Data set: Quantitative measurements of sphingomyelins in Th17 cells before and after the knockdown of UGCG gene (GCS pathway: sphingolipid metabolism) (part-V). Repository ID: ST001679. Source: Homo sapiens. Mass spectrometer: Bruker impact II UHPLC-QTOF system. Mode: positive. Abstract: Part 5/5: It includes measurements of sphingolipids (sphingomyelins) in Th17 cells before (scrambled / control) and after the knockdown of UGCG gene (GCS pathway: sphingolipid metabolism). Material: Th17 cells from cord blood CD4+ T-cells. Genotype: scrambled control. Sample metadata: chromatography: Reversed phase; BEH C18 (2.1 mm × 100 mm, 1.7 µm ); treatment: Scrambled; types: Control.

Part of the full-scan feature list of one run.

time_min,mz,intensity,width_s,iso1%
6.09,838.442,2.0e3,4,-
6.09,307.031,1.7e3,13,-
6.09,878.386,1.7e3,5,79
6.09,862.402,1.5e3,3,-
6.09,893.509,1.5e3,4,-
6.09,853.449,1.4e3,6,-
6.09,933.536,1.4e3,5,-
6.09,778.587,1.4e3,4,-
6.09,813.492,1.1e3,2,-
6.09,864.402,1.1e3,4,-
6.10,807.556,9.9e3,5,63
6.10,875.542,6.9e3,4,59
6.10,847.496,4.9e3,4,-
6.10,891.514,3.4e3,4,-
6.10,861.663,2.1e3,5,49
6.10,837.467,1.9e3,3,-
6.10,839.460,1.8e3,4,-
6.10,855.435,1.3e3,3,-
6.10,840.445,1.1e3,3,-
6.10,578.448,1.0e3,4,-
6.10,727.053,9.9e2,2,-
6.10,694.461,9.6e2,3,-
6.11,849.490,3.2e3,3,-
6.11,838.522,2.1e3,2,54
6.11,717.789,1.6e3,4,-
6.11,718.778,1.2e3,3,-
6.11,717.350,1.2e3,3,-
6.11,889.429,1.1e3,4,-
6.11,719.450,1.1e3,3,-
6.11,888.421,1.1e3,8,-
6.11,915.479,9.6e2,2,-
6.12,551.403,2.9e3,6,-
6.12,863.468,1.9e3,3,-
6.12,535.429,1.6e3,5,-
6.12,717.927,1.2e3,3,-
6.12,717.897,1.1e3,3,-
6.12,907.647,1.0e3,8,128
6.13,814.531,6.4e3,5,57
6.13,577.419,2.8e3,4,38
6.13,862.626,2.7e3,10,73
